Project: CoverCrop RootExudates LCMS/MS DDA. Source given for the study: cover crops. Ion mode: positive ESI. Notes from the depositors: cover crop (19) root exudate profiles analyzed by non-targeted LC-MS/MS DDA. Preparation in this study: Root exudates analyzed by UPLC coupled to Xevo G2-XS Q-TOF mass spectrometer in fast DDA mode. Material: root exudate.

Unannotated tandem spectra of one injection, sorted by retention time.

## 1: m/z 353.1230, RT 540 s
{"ms2": [[109.1001, 22], [113.0650, 18], [142.0324, 23], [181.0829, 56], [201.1295, 31], [210.0526, 19], [223.1019, 24], [225.1132, 18], [253.0755, 29], [254.0788, 24], [267.1733, 33], [271.2419, 20], [280.1670, 20], [302.1638, 18], [313.1827, 100], [313.1963, 47], [336.1271, 19], [351.1465, 19]]}

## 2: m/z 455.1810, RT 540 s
{"ms2": [[173.0500, 59], [185.0591, 60], [187.0814, 67], [193.1278, 45], [255.1053, 59], [265.0928, 44], [268.1803, 63], [269.1567, 45], [310.1629, 46], [312.1435, 44], [325.1543, 45], [352.2151, 100], [354.1400, 46], [357.1444, 70], [373.0021, 46], [387.1826, 80], [411.2413, 75], [415.2666, 86]]}

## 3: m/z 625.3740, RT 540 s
{"ms2": [[241.0130, 6], [328.1828, 12], [331.1956, 12], [333.2116, 10], [357.1546, 13], [504.2673, 11], [524.1665, 7], [524.3105, 13], [525.6041, 6], [532.2674, 6], [544.2903, 10], [562.4622, 11], [563.9796, 16], [566.3033, 9], [607.3139, 10], [607.3485, 18], [622.3325, 9], [625.3703, 100]]}

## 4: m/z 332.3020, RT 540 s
{"ms2": [[91.0543, 91], [92.0591, 5], [240.2683, 100], [241.2707, 8]]}

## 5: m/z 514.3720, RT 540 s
{"ms2": [[71.0923, 15], [89.0602, 49], [133.0853, 63], [137.1026, 13], [177.1152, 20], [281.1562, 13], [285.0453, 20], [289.1897, 16], [340.2453, 13], [351.1325, 100], [352.1387, 17], [359.1945, 14], [363.2422, 17], [371.2350, 22], [392.1620, 16], [473.2177, 25], [473.2369, 18], [479.3369, 14]]}

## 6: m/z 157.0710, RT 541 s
{"ms2": [[115.0500, 9], [115.0564, 14], [128.0608, 9], [141.0708, 100], [142.0762, 45], [142.0843, 20]]}

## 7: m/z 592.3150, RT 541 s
{"ms2": [[133.0847, 7], [133.0948, 5], [137.0593, 6], [177.1247, 5], [312.3052, 5], [316.1691, 8], [327.1584, 100], [387.1777, 7], [419.2092, 12], [423.2580, 6], [451.2221, 12], [451.2403, 16], [463.2509, 7], [501.3064, 5], [515.1191, 4], [531.3652, 5], [576.3903, 4], [592.3070, 19]]}

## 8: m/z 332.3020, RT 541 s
{"ms2": [[91.0540, 75], [240.2699, 100], [241.2651, 4], [241.2769, 10]]}

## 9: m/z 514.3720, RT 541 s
{"ms2": [[89.0626, 63], [105.0340, 13], [133.0879, 67], [171.1806, 12], [177.1123, 33], [215.2035, 12], [221.1442, 13], [273.2295, 22], [285.1566, 13], [351.1292, 100], [392.1530, 42], [392.1659, 13], [420.2849, 27], [422.1217, 12], [470.2795, 21], [473.2084, 13], [473.2243, 21], [477.2735, 15]]}

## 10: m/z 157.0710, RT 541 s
{"ms2": [[91.0512, 8], [115.0545, 33], [116.0584, 4], [128.0643, 36], [129.0699, 14], [130.0710, 5], [141.0691, 100], [141.0771, 44], [142.0778, 66], [143.0781, 4], [143.0855, 4]]}

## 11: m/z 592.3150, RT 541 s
{"ms2": [[316.1695, 4], [327.1590, 100], [419.2014, 3], [419.2130, 5], [451.2179, 3], [451.2461, 4], [452.2410, 6], [496.7797, 3], [510.3154, 4], [575.3935, 8], [576.3912, 4]]}

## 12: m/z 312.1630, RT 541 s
{"ms2": [[194.0970, 31], [195.1034, 7], [206.0978, 5], [207.1028, 9], [208.1097, 4], [211.1040, 20], [212.1092, 5], [213.0956, 6], [224.1068, 29], [226.1248, 10], [234.1322, 5], [238.1214, 7], [262.1592, 28], [263.1609, 5], [277.1898, 5], [279.1603, 5], [294.1859, 100], [295.1905, 29]]}

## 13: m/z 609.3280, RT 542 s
{"ms2": [[203.1370, 9], [253.2040, 7], [281.1846, 6], [315.2141, 6], [316.1706, 100], [317.1761, 15], [317.2296, 4], [366.1936, 9], [368.0949, 4], [403.3187, 5], [467.2155, 10], [473.1552, 7], [500.1949, 8], [539.2631, 5], [558.4680, 4], [560.7791, 7], [569.4014, 10], [609.3318, 68]]}

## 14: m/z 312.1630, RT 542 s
{"ms2": [[194.0947, 15], [194.1029, 12], [207.1054, 11], [208.1064, 3], [211.1006, 15], [213.0901, 6], [224.1054, 20], [224.1178, 4], [226.1256, 14], [234.1310, 3], [238.1243, 4], [262.1589, 18], [263.1671, 4], [277.1765, 5], [277.1919, 4], [294.1868, 100], [295.1908, 17]]}

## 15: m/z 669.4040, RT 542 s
{"ms2": [[167.1485, 39], [171.0533, 64], [196.1339, 39], [214.1552, 44], [282.1635, 46], [341.2209, 75], [391.2672, 43], [410.3299, 39], [453.2780, 41], [466.1720, 39], [481.2390, 41], [567.3088, 52], [575.0095, 82], [586.9507, 51], [624.3077, 43], [624.3831, 49], [629.0438, 72], [664.3728, 100]]}

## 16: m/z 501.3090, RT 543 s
{"ms2": [[206.0468, 100], [207.0491, 6], [296.2948, 99], [297.2990, 18], [363.3362, 27], [364.3414, 10], [379.1087, 7]]}

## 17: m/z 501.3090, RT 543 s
{"ms2": [[206.0479, 90], [207.0442, 4], [296.2968, 100], [297.2983, 9], [363.3362, 28], [363.3560, 10], [364.3395, 6], [365.1841, 3], [379.1039, 6], [379.1172, 7], [483.2972, 3]]}

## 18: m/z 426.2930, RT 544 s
{"ms2": [[100.1106, 52], [100.1174, 15], [111.0462, 55], [113.0083, 22], [129.0558, 20], [136.0268, 14], [176.9707, 59], [176.9801, 19], [177.1260, 14], [180.1765, 37], [201.1416, 16], [210.1494, 75], [220.2062, 16], [280.2648, 32], [298.2740, 59], [308.2177, 38], [345.1546, 100], [345.1671, 56]]}

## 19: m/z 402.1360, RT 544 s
{"ms2": [[91.0593, 55], [100.1085, 28], [109.1038, 28], [135.1223, 31], [169.0928, 35], [187.1524, 31], [209.1448, 58], [233.1607, 45], [260.2320, 28], [295.1322, 29], [296.0714, 31], [298.2920, 30], [314.1130, 82], [335.2794, 33], [357.2409, 34], [361.1812, 100], [361.2368, 70], [366.2898, 31]]}

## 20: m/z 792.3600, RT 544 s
{"ms2": [[69.0357, 15], [125.0454, 14], [155.0675, 100], [155.0762, 38], [241.1016, 25], [241.1106, 18], [241.1200, 17], [242.1207, 10], [259.1182, 14], [327.1442, 56], [327.1640, 13], [345.1465, 14], [345.1654, 10], [413.1719, 10], [413.1838, 24], [657.4014, 15], [672.7291, 11], [792.3628, 27]]}

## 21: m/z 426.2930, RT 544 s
{"ms2": [[100.1186, 17], [101.0619, 10], [111.0450, 49], [128.0709, 12], [129.0634, 16], [176.9715, 23], [176.9772, 12], [180.1769, 27], [181.1592, 17], [198.1857, 16], [199.1693, 9], [210.1553, 20], [215.1508, 10], [280.2621, 47], [298.2741, 27], [308.2262, 20], [345.1597, 100], [367.1462, 16]]}

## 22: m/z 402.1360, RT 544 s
{"ms2": [[150.1439, 54], [163.1504, 41], [180.1400, 37], [199.1125, 72], [216.9957, 48], [241.1551, 37], [259.1536, 100], [292.1655, 37], [293.1602, 45], [314.1302, 76], [324.2016, 40], [331.2227, 58], [361.1630, 82], [361.1780, 84], [361.2571, 43], [362.1585, 80], [384.1974, 56], [384.3264, 40]]}

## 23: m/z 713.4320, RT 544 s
{"ms2": [[243.0464, 18], [367.1481, 49], [367.1601, 100], [369.1562, 40], [376.1461, 20], [395.1855, 27], [432.2111, 19], [481.2225, 19], [533.3599, 32], [552.3137, 22], [591.9888, 20], [615.3586, 47], [616.3810, 36], [634.4280, 46], [653.3036, 18], [654.8021, 23], [678.3969, 23], [694.6959, 20]]}

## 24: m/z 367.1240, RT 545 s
{"ms2": [[91.0574, 30], [112.1176, 63], [121.1039, 34], [133.0746, 43], [137.1322, 33], [147.1189, 55], [153.0735, 40], [163.0793, 28], [198.9635, 42], [205.1657, 27], [235.0998, 38], [255.1489, 47], [275.1928, 29], [293.2189, 85], [303.2861, 33], [326.1699, 44], [326.1991, 40], [327.7343, 100]]}

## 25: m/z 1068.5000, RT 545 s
{"ms2": [[155.0694, 13], [241.1050, 9], [327.1474, 13], [345.1489, 6], [345.1644, 10], [413.1884, 5], [431.1949, 19], [499.2245, 4], [517.2119, 5], [517.2283, 18], [603.2695, 21], [689.2949, 6], [689.3234, 6], [707.3177, 5], [775.3443, 5], [1051.4690, 9], [1052.4846, 4], [1068.4902, 100]]}

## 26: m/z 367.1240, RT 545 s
{"ms2": [[91.0553, 31], [112.1090, 46], [132.0996, 37], [179.0647, 35], [179.1497, 27], [181.0914, 36], [198.9608, 97], [198.9704, 100], [212.2433, 42], [224.0941, 30], [251.0869, 56], [279.1771, 27], [285.1407, 41], [286.2612, 36], [311.1509, 41], [326.2216, 77], [327.1626, 68], [327.1798, 75]]}

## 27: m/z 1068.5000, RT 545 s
{"ms2": [[155.0696, 14], [241.1060, 10], [259.1102, 5], [259.1259, 5], [327.1520, 6], [345.1559, 27], [346.1613, 6], [413.1812, 10], [431.1940, 19], [499.2208, 7], [517.2319, 21], [518.2335, 6], [603.2755, 13], [621.2894, 6], [689.3052, 11], [861.3703, 7], [1051.4788, 6], [1068.4865, 100]]}

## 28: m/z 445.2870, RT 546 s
{"ms2": [[69.0688, 30], [131.0040, 26], [149.1426, 30], [156.0684, 21], [213.1283, 25], [214.1692, 26], [233.0462, 29], [275.1504, 19], [289.1138, 24], [293.0766, 21], [325.3294, 49], [326.3407, 41], [342.1703, 21], [345.1630, 62], [363.2538, 31], [404.2534, 21], [405.1618, 22], [405.1831, 100]]}

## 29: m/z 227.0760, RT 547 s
{"ms2": [[91.0545, 41], [100.9615, 12], [105.0770, 12], [128.0624, 60], [129.0695, 59], [141.0688, 25], [141.0755, 11], [142.0791, 22], [143.0858, 90], [144.0930, 35], [155.0874, 49], [158.0732, 16], [165.0696, 38], [166.0772, 37], [167.0810, 19], [171.1199, 100], [181.0987, 24], [199.1116, 18]]}

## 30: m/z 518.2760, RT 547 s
{"ms2": [[303.1589, 61], [317.1657, 17], [317.1799, 51], [331.1558, 42], [331.2067, 28], [332.1661, 22], [332.1793, 19], [345.1742, 47], [349.2036, 47], [350.2062, 23], [363.1836, 53], [377.2009, 94], [378.2009, 31], [409.2249, 39], [441.2538, 29], [487.3693, 17], [501.2880, 21], [518.2802, 100]]}

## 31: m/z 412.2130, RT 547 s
{"ms2": [[127.1149, 35], [149.0212, 37], [163.1505, 43], [177.1102, 30], [183.1036, 38], [187.1618, 100], [230.1127, 36], [278.2113, 39], [297.0515, 50], [330.2846, 34], [341.2642, 30], [354.2465, 50], [355.0804, 37], [366.1520, 29], [371.1437, 33], [371.2283, 34], [379.1733, 31], [395.1985, 53]]}

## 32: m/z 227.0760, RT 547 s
{"ms2": [[91.0548, 60], [115.0596, 25], [128.0638, 76], [129.0705, 100], [141.0685, 24], [142.0782, 44], [142.0852, 30], [143.0872, 68], [153.0670, 19], [155.0886, 56], [156.0939, 54], [158.0745, 25], [165.0654, 22], [165.0735, 26], [166.0832, 67], [167.0889, 32], [171.1182, 36], [181.1051, 26]]}

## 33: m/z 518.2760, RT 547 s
{"ms2": [[271.1339, 22], [289.1801, 18], [290.1912, 20], [303.1689, 39], [317.1649, 46], [317.1826, 42], [331.1649, 24], [332.1635, 22], [345.1707, 18], [349.2054, 65], [363.1807, 37], [377.1939, 62], [377.2079, 100], [378.2106, 30], [381.2237, 20], [409.2224, 31], [441.2508, 30], [518.2803, 24]]}

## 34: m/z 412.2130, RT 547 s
{"ms2": [[121.0273, 30], [124.9597, 55], [149.0247, 100], [175.1481, 36], [207.0626, 53], [251.2021, 29], [254.0947, 51], [265.9391, 32], [273.1144, 35], [297.0386, 75], [297.0531, 60], [319.2351, 30], [324.2937, 30], [340.0964, 31], [368.1885, 33], [371.1687, 67], [372.2379, 54], [386.2715, 30]]}

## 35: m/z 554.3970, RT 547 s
{"ms2": [[112.1086, 17], [178.1368, 15], [234.1588, 44], [235.1598, 64], [235.1695, 11], [236.1687, 100], [247.1451, 12], [270.2308, 29], [281.1960, 13], [297.1855, 13], [335.0686, 17], [393.2284, 19], [432.1744, 89], [469.9859, 11], [505.2997, 15], [519.3042, 19], [536.4189, 36], [537.4500, 17]]}

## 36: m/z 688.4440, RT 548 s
{"ms2": [[149.0620, 4], [159.1014, 5], [207.0658, 5], [215.1546, 3], [345.2552, 6], [462.4363, 3], [476.1556, 3], [504.1358, 4], [562.0530, 4], [599.4468, 5], [607.3757, 4], [631.3288, 4], [637.9759, 8], [641.1799, 4], [657.8583, 3], [666.3924, 3], [671.1327, 4], [688.4498, 100]]}

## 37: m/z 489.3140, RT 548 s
{"ms2": [[121.1026, 46], [158.0707, 47], [216.1070, 37], [269.1415, 32], [281.1939, 39], [293.1648, 45], [321.1371, 33], [328.2390, 36], [365.1188, 53], [366.1043, 35], [367.1023, 100], [367.1300, 36], [405.2220, 42], [405.2679, 35], [408.1249, 97], [457.2279, 89], [471.2421, 47], [471.3668, 50]]}

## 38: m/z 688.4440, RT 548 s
{"ms2": [[101.0593, 50], [133.0881, 96], [271.1958, 41], [283.1721, 67], [319.1586, 49], [368.1566, 41], [390.1082, 78], [404.3011, 70], [424.2175, 42], [441.2914, 76], [460.3427, 55], [485.1956, 47], [531.2012, 47], [552.1514, 54], [599.4022, 50], [599.4302, 84], [635.4119, 92], [668.0823, 100]]}

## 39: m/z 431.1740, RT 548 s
{"ms2": [[135.0833, 8], [149.0237, 18], [171.0630, 39], [171.0746, 9], [182.1119, 12], [217.1234, 7], [242.0004, 7], [257.0816, 7], [277.1498, 11], [301.1425, 16], [313.1604, 7], [319.0829, 100], [320.0848, 10], [350.1424, 8], [369.1937, 19], [369.2079, 11], [371.1672, 8], [372.1892, 8]]}

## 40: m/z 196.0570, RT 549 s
{"ms2": [[72.9423, 4], [151.0560, 6], [152.0603, 26], [152.0704, 12], [153.0689, 100], [154.0751, 5], [165.0718, 9], [165.0832, 3], [166.0805, 17], [167.0851, 37], [168.0876, 4], [168.1041, 4], [181.0658, 26], [182.0762, 11]]}

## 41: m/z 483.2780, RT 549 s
{"ms2": [[85.1004, 47], [133.0920, 58], [147.0505, 33], [240.0845, 37], [273.1123, 38], [287.2018, 39], [345.8214, 59], [358.1512, 35], [361.1443, 55], [365.2105, 38], [384.2046, 100], [388.3298, 77], [393.1975, 35], [394.3215, 34], [420.3067, 54], [437.2338, 49], [442.2097, 59], [442.2826, 94]]}

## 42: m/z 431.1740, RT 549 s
{"ms2": [[97.0675, 3], [171.0652, 21], [179.1042, 4], [189.0272, 7], [245.2189, 3], [249.1500, 3], [257.0774, 4], [258.0903, 4], [259.0580, 7], [301.1395, 17], [319.0817, 100], [320.0840, 7], [320.1169, 4], [345.1669, 4], [349.2223, 5], [369.1962, 5], [369.2102, 12], [371.1825, 8]]}

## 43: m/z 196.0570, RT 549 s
{"ms2": [[139.0623, 3], [141.0725, 4], [152.0623, 40], [152.0735, 11], [153.0698, 100], [154.0718, 7], [154.0805, 5], [165.0660, 9], [165.0749, 7], [166.0810, 8], [167.0863, 45], [168.0849, 4], [168.0972, 17], [169.1077, 8], [181.0651, 20], [181.0771, 3], [182.0711, 6]]}

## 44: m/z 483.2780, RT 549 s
{"ms2": [[123.1244, 37], [128.0810, 44], [133.0914, 48], [161.0996, 31], [169.0800, 59], [207.1002, 34], [231.1478, 43], [232.1069, 34], [251.0791, 36], [252.1597, 76], [259.1152, 47], [260.2106, 49], [267.2127, 49], [305.1645, 54], [313.2076, 100], [357.1478, 89], [443.2079, 60], [443.2590, 37]]}

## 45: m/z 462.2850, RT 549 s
{"ms2": [[149.0336, 27], [178.0208, 24], [183.1798, 25], [193.0488, 26], [210.0914, 28], [257.9650, 28], [323.2756, 31], [324.1795, 31], [333.2217, 30], [349.1745, 41], [375.2921, 100], [380.1208, 26], [381.1601, 28], [383.2968, 30], [401.2961, 34], [401.6778, 39], [421.1764, 71], [422.1863, 31]]}

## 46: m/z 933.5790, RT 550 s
{"ms2": [[164.9171, 1], [311.1519, 1], [337.2480, 1], [501.8284, 1], [551.2914, 1], [603.1058, 1], [608.8609, 1], [753.5070, 2], [787.8907, 2], [830.4499, 1], [831.1664, 1], [835.4999, 2], [892.9664, 2], [901.1233, 1], [904.4914, 1], [910.5220, 1], [911.4608, 2], [933.5795, 100]]}

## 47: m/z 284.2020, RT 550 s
{"ms2": [[117.0734, 34], [128.0648, 30], [143.0919, 100], [156.0949, 26], [171.0811, 28], [175.0788, 48], [185.1205, 42], [198.1245, 37], [199.1424, 36], [201.1309, 28], [211.1131, 38], [225.0735, 45], [239.0828, 32], [239.0895, 67], [239.1858, 28], [257.2398, 28], [266.1892, 27], [268.1366, 39]]}

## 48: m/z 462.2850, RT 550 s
{"ms2": [[117.0690, 34], [137.1042, 54], [265.2144, 24], [329.1054, 57], [353.2856, 24], [360.2051, 67], [363.2198, 33], [375.2958, 80], [380.1154, 30], [380.2015, 47], [387.2616, 24], [392.2068, 31], [401.3333, 26], [403.2067, 47], [418.2185, 43], [428.3250, 39], [445.3095, 100], [445.4264, 26]]}

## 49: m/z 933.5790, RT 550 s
{"ms2": [[175.0888, 1], [446.2435, 1], [492.3112, 1], [542.1661, 1], [571.3242, 1], [621.7617, 1], [651.3583, 1], [741.4042, 1], [753.4969, 2], [756.3075, 2], [772.7966, 1], [775.3038, 2], [785.4366, 1], [796.9999, 1], [881.9724, 1], [914.4433, 1], [919.4755, 1], [933.5770, 100]]}

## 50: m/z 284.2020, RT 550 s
{"ms2": [[143.0890, 57], [147.1212, 53], [153.0821, 46], [160.9871, 61], [165.0992, 51], [171.0944, 59], [179.0972, 49], [185.1211, 100], [189.0901, 74], [198.1063, 43], [199.1104, 44], [203.1055, 56], [225.0734, 52], [227.1699, 49], [229.1222, 47], [266.1986, 42], [267.1847, 88], [284.2038, 65]]}

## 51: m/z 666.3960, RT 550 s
{"ms2": [[211.1261, 97], [237.0906, 37], [289.0988, 38], [349.2128, 55], [352.2668, 50], [353.1858, 82], [410.3286, 38], [424.1921, 48], [480.7531, 36], [500.2986, 53], [522.8436, 66], [543.9525, 42], [544.9252, 37], [587.2945, 37], [623.3942, 36], [625.2759, 41], [630.3854, 39], [644.9247, 100]]}

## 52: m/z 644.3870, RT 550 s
{"ms2": [[235.1068, 49], [251.1310, 51], [283.1679, 51], [296.1879, 74], [313.1622, 65], [379.1269, 49], [410.2484, 60], [425.7104, 100], [429.8470, 61], [447.0501, 53], [459.0353, 51], [461.0421, 54], [469.2666, 60], [520.1959, 54], [530.6849, 53], [573.7473, 53], [595.3276, 51], [609.4334, 93]]}

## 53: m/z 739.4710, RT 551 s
{"ms2": [[164.0752, 82], [229.0721, 41], [425.0425, 47], [447.2462, 65], [476.8553, 38], [488.7698, 45], [509.2527, 45], [533.1914, 51], [559.9135, 51], [569.2437, 61], [611.4594, 46], [623.3214, 100], [683.3654, 46], [698.2378, 72], [701.9022, 45], [717.2977, 45], [722.8293, 49], [728.7099, 41]]}

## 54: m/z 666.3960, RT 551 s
{"ms2": [[169.0518, 2], [295.1806, 2], [353.1798, 4], [407.2382, 2], [417.2168, 4], [437.7475, 2], [478.0222, 2], [482.7490, 2], [484.2538, 2], [530.3809, 2], [634.2499, 3], [648.4066, 2], [648.5096, 2], [648.8961, 4], [649.4066, 4], [652.5959, 2], [657.8661, 3], [666.4050, 100]]}

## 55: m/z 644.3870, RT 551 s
{"ms2": [[152.1112, 35], [244.1401, 100], [329.1692, 45], [331.0797, 34], [354.1776, 45], [365.1858, 44], [420.2297, 35], [467.2473, 44], [513.3190, 67], [554.3659, 34], [563.3219, 34], [568.2421, 85], [574.3079, 35], [605.3589, 35], [609.4299, 34], [615.8472, 34], [626.3450, 49], [626.4416, 35]]}

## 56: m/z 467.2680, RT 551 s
{"ms2": [[95.0853, 90], [132.9897, 59], [144.0838, 46], [167.1181, 41], [231.1063, 48], [257.1922, 41], [276.2181, 58], [293.2744, 76], [305.0724, 39], [315.1024, 39], [336.2061, 35], [343.0829, 46], [354.1833, 48], [367.2481, 100], [376.2844, 41], [427.2476, 41], [432.2766, 70], [450.3904, 69]]}

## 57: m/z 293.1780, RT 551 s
{"ms2": [[71.0531, 12], [91.0543, 24], [111.0870, 13], [117.0742, 17], [123.0823, 28], [146.1082, 18], [149.0202, 47], [149.0286, 100], [158.0319, 26], [167.0902, 11], [206.0970, 12], [223.1043, 15], [233.1188, 14], [237.1070, 11], [243.2132, 41], [252.1368, 12], [276.1674, 14], [279.1628, 11]]}

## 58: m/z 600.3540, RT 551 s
{"ms2": [[185.1370, 55], [196.1462, 81], [302.0757, 77], [314.1862, 60], [322.2917, 100], [327.1577, 96], [427.3353, 75], [438.7517, 68], [452.2206, 53], [473.2897, 83], [486.2839, 53], [509.1602, 57], [511.7256, 53], [518.3651, 83], [554.1679, 62], [559.2078, 90], [571.3740, 62], [584.3878, 66]]}

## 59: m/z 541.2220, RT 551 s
{"ms2": [[126.0064, 39], [133.0836, 31], [144.0770, 45], [211.1198, 48], [226.0580, 100], [226.0669, 86], [236.1272, 29], [285.1759, 69], [292.2165, 32], [325.1198, 40], [326.1152, 35], [327.1294, 30], [370.1585, 37], [393.2038, 38], [396.2227, 38], [441.8021, 33], [460.3073, 39], [465.3192, 37]]}

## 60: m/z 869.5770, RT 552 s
{"ms2": [[189.0972, 2], [434.2403, 1], [453.3499, 2], [478.2366, 1], [530.7816, 2], [573.3166, 2], [731.0164, 2], [754.3477, 3], [763.6772, 2], [776.7559, 3], [787.1769, 2], [795.4848, 1], [827.9542, 2], [851.4606, 1], [852.2858, 3], [861.1614, 2], [863.0776, 3], [869.5788, 100]]}

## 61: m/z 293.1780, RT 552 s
{"ms2": [[98.9857, 46], [99.0472, 75], [101.0509, 100], [131.0863, 46], [149.0265, 94], [149.0381, 45], [172.0823, 45], [199.0788, 51], [203.1672, 46], [210.0964, 60], [222.1030, 62], [224.1062, 46], [225.1249, 71], [236.1413, 58], [238.1270, 62], [247.2151, 51], [252.2348, 65], [279.1998, 58]]}

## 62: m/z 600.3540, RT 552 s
{"ms2": [[101.0938, 49], [196.1390, 46], [273.1683, 46], [274.1647, 47], [293.1935, 99], [309.1806, 44], [314.1998, 68], [321.2340, 44], [346.7631, 49], [437.1746, 46], [506.3361, 53], [513.2872, 53], [535.3377, 43], [561.2475, 46], [565.3531, 49], [582.4015, 43], [582.4318, 59], [584.3747, 100]]}

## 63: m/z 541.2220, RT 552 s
{"ms2": [[117.0984, 24], [133.0891, 38], [139.0132, 29], [144.0734, 37], [163.1555, 20], [185.0394, 22], [226.0610, 100], [259.1640, 37], [307.3453, 22], [341.1301, 24], [351.2773, 22], [400.2162, 20], [404.7130, 32], [412.9066, 27], [495.2634, 42], [523.2405, 22], [525.3140, 22], [541.2279, 88]]}

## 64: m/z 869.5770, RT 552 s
{"ms2": [[420.1974, 1], [425.2913, 3], [511.2801, 2], [535.8601, 2], [553.1184, 2], [556.3395, 3], [710.7596, 1], [716.2252, 2], [744.3643, 1], [765.4302, 2], [771.8456, 2], [788.4581, 1], [829.2175, 2], [831.8292, 2], [834.3758, 2], [852.3379, 2], [861.9571, 2], [869.5778, 100]]}

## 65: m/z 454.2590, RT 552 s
{"ms2": [[171.1237, 20], [209.1345, 10], [211.1077, 10], [243.2109, 16], [267.1841, 10], [275.1561, 13], [313.2747, 100], [313.2918, 14], [322.3483, 10], [327.1416, 35], [355.2078, 18], [394.2403, 10], [408.2828, 10], [413.2538, 15], [414.2699, 10], [437.2815, 34], [438.2138, 12], [454.2642, 9]]}

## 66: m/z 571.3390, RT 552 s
{"ms2": [[99.0497, 69], [99.1219, 41], [133.0823, 59], [133.0897, 47], [147.0890, 73], [159.1243, 65], [221.1421, 62], [227.1442, 51], [267.2389, 42], [269.2091, 62], [311.1482, 86], [371.2164, 41], [379.2274, 100], [422.2390, 39], [454.5178, 73], [490.1952, 46], [531.0448, 66], [554.4124, 72]]}

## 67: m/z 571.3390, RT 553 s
{"ms2": [[133.0922, 25], [166.0964, 14], [172.0826, 13], [210.1522, 12], [243.1157, 24], [259.2216, 37], [286.1004, 15], [291.1387, 15], [358.2186, 17], [415.2969, 17], [427.2835, 15], [482.0012, 17], [489.0605, 17], [503.3291, 13], [505.2917, 48], [531.2848, 17], [531.3052, 100], [549.6049, 13]]}

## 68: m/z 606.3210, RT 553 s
{"ms2": [[251.1416, 28], [260.1609, 46], [316.1992, 33], [324.2542, 28], [351.2621, 31], [357.1489, 50], [363.1884, 27], [368.1416, 28], [375.1416, 45], [378.2436, 26], [433.2180, 79], [465.2452, 100], [469.2707, 37], [497.2732, 32], [524.3293, 48], [529.3115, 34], [557.3098, 73], [566.3079, 96]]}

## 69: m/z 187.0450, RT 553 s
{"ms2": [[90.0476, 6], [91.0549, 24], [115.0561, 15], [116.0595, 7], [116.0725, 4], [120.0789, 3], [127.0565, 13], [128.0621, 100], [128.0704, 25], [129.0686, 23], [130.0758, 5], [131.0845, 7], [141.0715, 47], [142.0746, 7], [143.0877, 39], [145.1048, 6], [155.0871, 6], [172.0505, 7]]}

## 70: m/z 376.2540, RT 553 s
{"ms2": [[81.0727, 9], [93.0735, 4], [107.0569, 7], [149.1309, 7], [153.0203, 6], [278.1254, 5], [279.2119, 4], [289.1759, 7], [289.1957, 24], [295.1613, 6], [296.1729, 5], [319.1651, 7], [335.1681, 11], [336.1716, 7], [336.2212, 6], [337.1806, 100], [344.2432, 5], [349.1128, 5]]}

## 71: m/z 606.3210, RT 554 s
{"ms2": [[265.1500, 11], [275.1181, 22], [311.0627, 13], [337.1911, 11], [355.2057, 19], [356.1951, 11], [366.2069, 12], [401.1949, 19], [405.2253, 10], [427.2911, 10], [433.2212, 30], [465.2526, 25], [465.2681, 11], [466.2429, 12], [497.2836, 13], [557.3018, 18], [565.2032, 11], [606.3212, 100]]}

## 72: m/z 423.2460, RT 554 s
{"ms2": [[105.9991, 42], [119.0877, 42], [133.1039, 42], [142.1227, 31], [143.1031, 37], [165.0951, 35], [185.1369, 33], [199.1122, 48], [232.9379, 33], [249.1387, 35], [269.0449, 73], [297.1874, 51], [303.1940, 49], [341.1718, 100], [357.1692, 37], [381.2698, 38], [383.2473, 53], [423.2417, 51]]}

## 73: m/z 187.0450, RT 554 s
{"ms2": [[79.0543, 3], [91.0635, 10], [100.9661, 8], [101.9641, 8], [102.9634, 7], [115.0564, 13], [116.0529, 3], [117.0755, 12], [127.0548, 23], [128.0635, 100], [130.0766, 4], [131.0964, 4], [141.0709, 16], [143.0825, 13], [143.0905, 6], [152.0491, 7], [158.0705, 4], [158.0977, 4]]}

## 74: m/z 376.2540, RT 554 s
{"ms2": [[91.0607, 6], [123.1168, 5], [193.1246, 6], [207.1025, 4], [239.1150, 5], [264.2773, 5], [267.0576, 6], [270.3150, 6], [288.1191, 6], [289.1847, 8], [295.2737, 5], [302.1530, 5], [335.2370, 7], [337.1776, 100], [337.1930, 32], [337.2208, 12], [349.7552, 8], [361.2484, 5]]}
